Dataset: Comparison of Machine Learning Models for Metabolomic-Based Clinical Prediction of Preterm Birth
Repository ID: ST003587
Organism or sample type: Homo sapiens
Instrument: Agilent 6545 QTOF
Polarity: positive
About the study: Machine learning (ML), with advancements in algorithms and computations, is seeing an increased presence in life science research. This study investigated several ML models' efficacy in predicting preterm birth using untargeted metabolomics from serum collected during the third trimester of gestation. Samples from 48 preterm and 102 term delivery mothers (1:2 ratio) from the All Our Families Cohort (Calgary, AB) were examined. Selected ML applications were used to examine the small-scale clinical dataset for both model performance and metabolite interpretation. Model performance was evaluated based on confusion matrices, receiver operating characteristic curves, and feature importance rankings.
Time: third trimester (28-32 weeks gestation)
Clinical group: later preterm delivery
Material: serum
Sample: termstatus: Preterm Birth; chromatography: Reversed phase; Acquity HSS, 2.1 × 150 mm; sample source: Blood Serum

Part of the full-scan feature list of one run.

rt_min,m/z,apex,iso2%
2.55,149.059,5.6e3,-
2.55,107.049,5.6e3,-
2.55,188.068,4.2e3,-
2.57,210.050,3.6e3,-
2.61,189.043,2.4e4,-
2.61,87.080,6.3e3,-
2.62,124.064,8.8e3,-
2.62,92.536,8.1e3,-
2.62,118.046,7.2e3,-
2.62,293.126,3.7e3,-
2.65,227.089,3.4e3,-
2.65,100.076,1.1e5,-
2.65,122.058,4.9e4,-
2.68,213.073,3.3e4,-
2.70,154.084,1.8e5,-
2.70,132.102,2.7e4,-
2.74,192.063,5.7e3,-
2.78,183.063,4.3e4,-
2.81,168.063,1.0e4,-
2.83,321.141,3.9e3,-
2.84,202.144,3.8e3,-
2.84,201.110,1.0e5,1
2.86,70.012,3.8e3,-
2.87,207.088,1.3e4,-
2.88,229.070,3.4e4,-
2.88,201.073,1.3e4,-
2.89,100.075,5.8e3,-
2.95,184.169,1.3e4,-
2.96,217.105,2.7e5,1
2.96,157.084,1.1e5,-
2.96,195.122,3.9e3,-
2.97,239.137,6.8e3,-
2.97,138.053,4.0e3,-
2.98,89.507,7.8e3,-
2.98,239.126,7.8e3,-
3.02,187.094,2.0e4,-
3.02,185.042,6.2e3,-
3.02,171.063,5.5e3,-
3.07,268.115,4.7e3,-
3.08,176.074,1.6e4,4
3.08,170.118,6.5e3,-
3.08,168.063,5.9e3,-
3.08,431.225,8.2e3,-
3.08,229.068,3.5e3,-
3.10,301.125,1.8e4,-
3.11,61.007,1.1e4,-
3.12,199.094,5.4e3,-
3.12,197.078,1.2e4,-
3.13,201.110,2.8e5,1
3.15,219.054,3.7e3,-
3.16,157.084,2.0e5,-
3.18,185.042,6.9e3,-
3.19,213.073,1.8e4,-
3.19,319.162,3.9e3,-
3.20,258.206,3.6e3,-
3.21,207.110,3.9e4,-
3.21,302.196,2.5e4,1
3.21,376.232,9.1e3,-
3.22,223.057,1.7e4,-
3.25,239.139,7.1e3,-
3.25,261.121,3.6e3,-
3.27,187.094,7.2e4,-
3.27,305.147,2.7e4,-
3.27,169.083,8.0e3,-
3.27,404.215,7.1e3,-
3.28,140.143,3.8e3,-
3.29,229.068,3.6e4,-
3.29,332.206,7.7e3,-
3.31,258.169,4.0e3,-
3.33,243.083,4.3e3,-
3.33,81.520,4.3e3,-
3.35,542.294,4.0e3,-
3.36,185.079,1.1e4,-
3.36,121.051,4.6e4,-
3.36,207.060,5.5e3,-
3.38,224.090,1.1e5,1
3.38,243.183,1.0e4,-
3.38,197.079,2.6e4,-
3.40,303.141,1.5e4,-
3.41,261.131,8.2e4,-
3.41,293.147,5.0e3,-
3.43,157.084,4.2e5,-
3.43,227.088,5.8e3,-
3.43,135.101,4.9e3,-
3.44,183.063,7.6e3,-
3.44,263.137,2.2e4,-
3.45,221.170,8.9e3,-
3.45,478.251,3.5e3,-
3.47,205.098,4.4e5,-
3.47,188.071,4.3e5,-
3.47,434.226,7.5e4,1
3.47,146.060,1.4e4,-
3.47,144.081,1.1e4,-
3.47,118.065,8.7e3,-
3.47,159.091,8.1e3,-
3.47,132.080,6.2e3,-
3.47,227.082,6.1e3,-
3.47,170.060,4.0e3,-
3.47,390.199,4.0e3,-
3.48,416.216,1.2e5,-
3.49,372.188,5.5e3,-
3.49,305.157,5.0e4,2
3.49,223.057,5.7e3,-
3.50,219.110,7.8e3,-
3.50,183.099,4.9e3,-
3.53,231.120,2.5e4,-
3.53,217.097,4.1e3,-
3.54,445.241,4.4e3,-
3.54,199.157,5.1e3,-
3.55,432.209,5.6e3,-
3.55,271.115,4.5e3,-
3.55,506.246,4.4e3,-
3.55,144.174,4.0e3,-
3.55,404.215,3.7e3,-
3.57,175.034,3.6e4,-
3.57,261.123,7.0e3,-
3.57,105.526,6.0e3,-
3.57,305.096,4.4e3,-
3.57,327.078,4.0e3,-
3.57,319.162,3.7e3,-
3.58,169.017,3.8e3,-
3.58,227.089,7.1e4,-
3.58,241.155,3.7e4,-
3.59,251.175,5.3e4,1
3.59,151.032,2.6e4,2
3.59,300.216,1.1e4,-
3.59,542.294,5.6e3,-
3.60,418.229,3.8e3,-
3.60,201.110,1.9e4,-
3.62,181.084,1.2e4,-
3.62,219.110,3.5e3,-
3.62,239.088,5.2e3,-
3.63,183.063,5.8e3,-
3.64,199.094,4.4e3,-
3.66,136.073,6.5e4,-
3.66,379.194,5.9e4,2
3.67,114.092,2.1e5,-
3.69,277.152,1.1e5,1
3.69,255.170,5.2e3,-
3.70,256.190,8.4e3,-
3.71,305.156,3.3e4,-
3.72,213.110,1.0e4,-
3.72,231.120,5.8e3,-
3.73,141.091,2.4e4,-
3.73,123.080,1.1e4,-
3.73,95.086,6.1e3,-
3.73,101.530,4.0e3,-
3.74,416.215,2.3e4,-
3.74,169.086,4.4e3,-
3.74,515.283,4.3e3,-
3.75,653.362,5.2e3,-
3.76,374.205,5.1e4,1
3.77,261.121,6.5e4,-
3.78,233.126,4.5e3,-
3.78,478.251,3.5e3,-
3.79,225.110,4.9e3,-
3.79,227.089,1.5e5,-
3.79,434.225,6.5e3,-
3.79,190.084,4.4e3,-
3.80,205.107,5.6e3,-
3.80,249.070,5.4e3,-
3.80,448.240,5.3e3,-
3.80,133.538,4.4e3,-
3.80,187.096,4.4e3,-
3.80,617.314,3.6e3,-
3.80,545.294,4.3e4,2
3.81,430.230,1.0e4,-
3.81,589.319,6.2e3,-
3.82,196.040,4.3e3,-
3.82,178.084,3.6e3,-
3.83,483.256,4.5e3,-
3.83,527.284,8.9e4,-
3.84,130.159,7.1e4,-
3.84,179.068,5.9e3,-
3.84,271.115,5.3e3,-
3.85,275.146,1.7e4,-
3.85,239.089,1.0e4,-
3.85,209.078,1.8e4,-
3.85,211.094,1.3e4,-
3.88,202.180,5.2e4,-
3.89,212.128,1.9e4,-
3.89,253.155,3.9e3,-
3.92,201.110,3.3e4,-
3.92,374.204,8.8e3,-
3.93,316.212,1.5e5,1
3.93,171.113,3.8e3,-
3.93,191.029,3.4e3,-
3.94,234.111,3.3e5,-
3.95,349.183,2.6e4,2
3.95,239.125,8.7e3,-
3.95,277.152,2.2e4,-
3.95,122.059,4.2e3,-
3.97,291.168,5.7e3,-
3.97,223.094,6.2e3,-
3.98,261.121,4.5e4,1
3.98,515.283,6.0e3,-
3.99,217.097,6.4e3,-
4.02,245.135,1.5e4,-
4.03,154.123,2.0e4,-
4.04,275.146,1.7e4,-
4.04,156.081,8.3e3,-
4.05,197.078,9.5e3,-
4.06,272.186,1.2e5,1
4.06,485.273,3.7e4,2
4.07,195.099,1.0e4,-
4.07,242.175,1.1e4,-
4.08,182.079,1.4e4,-
4.09,388.220,9.8e4,1
4.10,213.110,1.4e5,-
4.10,211.094,1.1e4,-
4.10,366.238,4.8e3,-
4.11,638.352,5.6e4,7
4.11,171.099,1.9e4,-
4.11,319.172,7.8e3,-
4.11,656.362,1.3e4,4
4.12,317.207,6.3e4,1
4.12,265.121,1.2e4,-
4.12,541.298,9.2e3,-
4.12,700.388,4.1e3,8
4.15,393.209,2.6e4,2
4.15,193.084,3.5e3,-
4.16,344.194,4.6e3,-
4.17,366.238,1.0e4,-
4.17,388.221,2.0e5,1
4.17,287.100,8.8e3,-
4.18,767.430,8.7e3,6
4.19,105.033,4.0e3,-
4.19,626.351,3.7e3,-
4.22,215.126,5.8e5,1
4.22,116.049,4.5e3,-
4.23,596.341,2.7e4,-
4.23,239.125,2.5e4,-
4.23,269.136,4.5e3,-
4.24,749.420,3.6e4,-
4.24,402.235,5.7e3,-
4.25,277.096,1.3e4,-
4.27,652.367,7.8e3,-
4.28,223.144,4.9e3,-
4.28,289.161,1.7e4,-
4.29,319.172,5.9e4,1
4.29,175.034,3.5e3,-
4.30,227.089,3.6e3,-
4.31,234.110,1.6e4,-
4.31,256.190,3.9e3,-
4.31,596.341,3.2e4,3
4.31,237.109,9.5e3,-
4.32,437.235,2.1e4,3
4.32,363.198,4.1e3,-
4.34,174.068,4.7e3,-
4.35,156.081,1.0e4,-
4.36,860.488,2.5e4,9
4.36,878.498,5.8e3,-
4.37,241.104,6.6e3,-
4.37,196.094,5.0e3,-
4.37,763.435,6.3e3,-
4.40,499.289,1.1e5,2
4.40,477.306,5.4e3,-
4.42,402.235,8.1e3,-
4.43,111.117,3.8e3,-
4.45,971.556,1.3e4,13
4.45,707.409,2.3e4,6
4.45,275.136,4.8e3,-
4.46,989.565,3.8e3,12
4.47,455.262,5.8e3,-
4.47,481.261,1.4e4,-
4.48,874.503,3.7e3,-
4.49,363.199,7.7e4,1
4.49,245.136,1.5e4,-
4.50,358.243,1.1e4,-
4.50,197.079,3.7e4,-
4.50,333.188,1.1e4,-
4.53,818.477,1.3e4,7
4.54,199.094,3.7e4,1
4.54,513.303,7.6e3,-
4.54,259.151,5.7e3,-
4.56,235.094,1.2e4,-
4.57,210.110,4.2e3,-
4.57,386.204,3.6e3,-
4.58,610.358,1.8e5,3
4.58,588.374,5.3e3,-
4.59,566.330,4.0e3,-
4.60,239.125,7.9e3,-
4.60,257.136,6.6e3,-
4.60,525.287,8.7e3,-
4.60,929.545,6.0e3,-
4.62,209.078,1.0e4,-
4.63,177.100,1.8e5,-
4.63,155.118,8.2e3,-
4.65,255.120,8.5e3,-
4.66,195.099,5.6e3,-
4.67,407.225,6.4e4,1
4.67,402.269,9.9e3,-
4.68,183.063,1.3e4,-
4.68,205.044,4.3e3,-
4.69,377.213,7.0e3,-
4.70,721.426,9.1e4,5
4.70,257.136,1.7e4,-
4.71,269.099,1.1e4,-
4.71,386.204,3.8e3,-
4.73,569.313,5.0e3,-
4.73,313.155,1.1e5,1
4.74,256.190,5.9e3,-
4.74,303.177,8.0e3,-
4.75,624.372,8.4e3,6
4.77,832.494,5.1e4,6
4.77,735.439,7.2e3,-
4.77,255.120,3.8e3,-
4.81,269.136,4.7e3,-
4.81,139.075,4.8e3,-
4.82,451.251,3.3e4,2
4.82,446.295,5.2e3,-
4.84,241.105,6.6e4,-
4.84,224.126,7.7e3,-
4.85,421.240,3.8e3,-
4.86,225.073,5.2e3,-
4.87,943.562,2.7e4,8
4.87,116.107,1.1e4,-
4.88,846.506,4.4e3,-
4.92,347.203,8.4e3,-
4.95,255.120,6.4e3,-
4.96,495.277,1.1e4,-
4.96,191.068,4.7e3,-
4.97,205.084,3.5e3,-
4.98,213.146,8.9e3,-
5.05,193.084,1.5e4,-
5.05,239.089,1.7e4,-
5.05,205.083,4.4e3,-
5.06,255.120,1.6e4,-
5.07,271.151,1.3e4,-
5.08,539.303,3.5e3,-
5.08,241.105,5.5e4,1
5.08,391.229,6.3e3,-
5.11,273.168,2.4e5,1
5.11,128.107,1.1e4,-
5.12,251.185,3.9e3,-
5.21,142.122,1.3e4,-
5.22,188.084,1.1e4,27
5.22,251.125,3.5e3,-
5.22,435.255,4.8e3,-
5.24,239.089,9.5e3,-
5.25,229.142,2.3e5,1
5.27,130.123,3.7e3,-
5.31,271.152,6.3e4,-
5.37,227.125,4.1e3,-
5.39,361.218,4.6e3,-
5.42,219.099,5.0e3,-
5.43,111.080,3.7e3,-
5.43,197.078,6.3e3,-
5.45,185.115,3.3e5,-
5.46,163.133,4.3e3,-
5.49,193.084,8.8e3,-
5.50,405.245,5.6e3,-
5.50,211.094,2.2e4,-
5.50,134.547,1.3e4,-
5.51,313.162,1.7e5,1
5.51,233.076,2.9e4,-
5.51,421.180,2.7e4,2
5.51,208.086,2.5e4,-
5.51,273.169,1.4e4,-
5.51,171.102,1.4e4,-
5.51,227.059,6.6e3,-
5.51,284.057,5.0e3,12
5.51,415.163,3.0e4,2
5.51,603.268,3.0e4,3
5.51,431.135,9.0e3,8
5.51,302.137,3.5e3,-
5.53,465.206,5.5e3,-
5.54,233.138,5.7e3,-
5.54,277.102,5.4e3,-
5.54,230.098,3.5e3,-
5.54,255.121,4.4e5,-
5.54,215.128,1.0e4,-
5.59,241.068,4.7e3,-
5.59,257.136,2.2e5,1
5.61,449.271,4.8e3,-
5.62,285.167,6.7e3,-
5.63,238.141,8.8e3,-
5.64,173.117,2.7e4,-
5.64,210.101,1.7e4,-
5.64,195.099,1.2e4,-
5.64,305.161,5.1e3,-
5.64,275.080,5.9e3,-
5.64,135.554,5.8e3,-
5.64,131.001,3.9e3,-
5.64,213.110,3.6e3,-
5.68,251.138,8.4e3,-
5.69,179.104,1.1e4,-
5.71,493.297,3.7e3,-
5.72,229.141,4.8e4,-
5.74,287.146,2.5e4,-
5.77,285.167,1.7e5,-
5.77,61.007,5.1e3,-
5.77,255.120,2.9e4,-
5.78,205.060,3.2e4,-
5.78,183.078,4.8e3,-
5.79,195.099,4.1e3,-
5.80,331.209,1.6e4,-
5.82,221.115,7.6e3,-
5.84,311.146,7.6e3,27
5.85,305.162,2.3e5,-
